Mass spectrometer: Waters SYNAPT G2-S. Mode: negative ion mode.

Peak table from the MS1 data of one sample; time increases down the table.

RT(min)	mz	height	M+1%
6.65	315.125	1.2e3	-
6.65	239.165	8.8e2	-
6.65	491.212	8.0e2	-
6.65	372.184	7.8e2	-
6.65	103.003	7.5e2	-
6.65	371.206	7.0e2	-
6.65	317.103	6.8e2	-
6.65	237.150	6.4e2	-
6.65	555.276	6.0e2	-
6.71	237.112	1.8e3	-
6.71	469.205	1.6e3	-
6.71	343.211	1.6e3	-
6.71	447.257	1.3e3	-
6.71	530.270	1.2e3	-
6.71	581.295	1.1e3	-
6.77	465.175	1.5e3	-
6.77	557.295	1.5e3	-
6.77	401.216	1.2e3	-
6.77	325.165	1.1e3	-
6.77	397.168	1.1e3	-
6.77	362.199	1.0e3	-
6.77	383.206	8.4e2	-
6.77	257.081	8.4e2	-
6.77	444.196	8.1e2	-
6.77	281.102	6.6e2	-
6.77	309.170	5.5e2	-
6.77	157.014	4.7e2	-
6.77	261.111	3.6e2	-
6.85	429.247	1.8e3	-
6.85	525.196	1.6e3	-
6.85	473.273	1.4e3	-
6.85	391.232	1.3e3	-
6.85	420.195	1.3e3	-
6.85	449.178	1.2e3	-
6.85	501.267	1.1e3	-
6.85	521.331	7.9e2	-
6.85	513.234	7.2e2	-
6.91	485.273	1.6e3	-
6.91	257.176	1.6e3	-
6.91	507.258	1.5e3	-
6.91	351.180	1.4e3	-
6.91	403.232	1.1e3	-
6.91	461.276	1.1e3	-
6.91	451.231	1.0e3	-
6.91	503.284	9.3e2	-
6.91	395.242	8.7e2	-
6.91	374.199	8.2e2	-
6.91	502.266	5.9e2	-
6.91	515.251	4.0e2	-
6.91	413.253	3.7e2	-
6.99	439.231	1.5e3	-
6.99	477.267	1.4e3	-
6.99	417.247	1.3e3	-
6.99	402.195	1.2e3	-
6.99	329.196	1.1e3	-
6.99	316.157	5.6e2	-
7.05	341.196	1.5e3	-
7.05	487.289	1.4e3	-
7.05	499.253	1.3e3	-
7.05	517.297	1.2e3	-
7.05	442.253	1.2e3	-
7.05	287.185	1.2e3	-
7.05	405.246	1.1e3	-
7.05	311.186	1.0e3	-
7.05	353.195	8.6e2	-
7.05	313.200	7.6e2	-
7.05	363.179	6.6e2	-
7.05	430.251	5.9e2	-
7.05	393.227	4.9e2	-
7.13	253.144	1.8e3	-
7.13	431.262	1.3e3	-
7.13	489.303	8.2e2	-
7.13	505.298	6.1e2	-
7.19	501.304	1.1e3	45
7.19	457.169	1.1e3	-
7.19	475.289	1.0e3	-
7.19	489.210	5.9e2	-
7.19	515.319	5.4e2	51
7.19	289.107	5.0e2	-
7.19	500.293	4.3e2	-
7.25	369.226	1.6e3	-
7.25	323.147	1.6e3	-
7.25	323.186	8.9e2	-
7.25	543.278	7.4e2	-
7.25	351.215	7.1e2	-
7.25	519.277	6.9e2	-
7.25	454.250	6.8e2	-
7.33	183.139	1.6e3	-
7.33	273.168	1.3e3	-
7.33	243.158	1.3e3	-
7.33	225.068	1.3e3	-
7.33	328.157	1.1e3	-
7.33	281.620	1.0e3	39
7.33	503.319	9.7e2	-
7.33	357.189	7.5e2	-
7.33	379.191	5.8e2	-
7.33	301.199	4.6e2	-
7.33	309.205	3.8e2	-
7.33	415.266	3.2e2	-
7.33	513.119	2.6e2	-
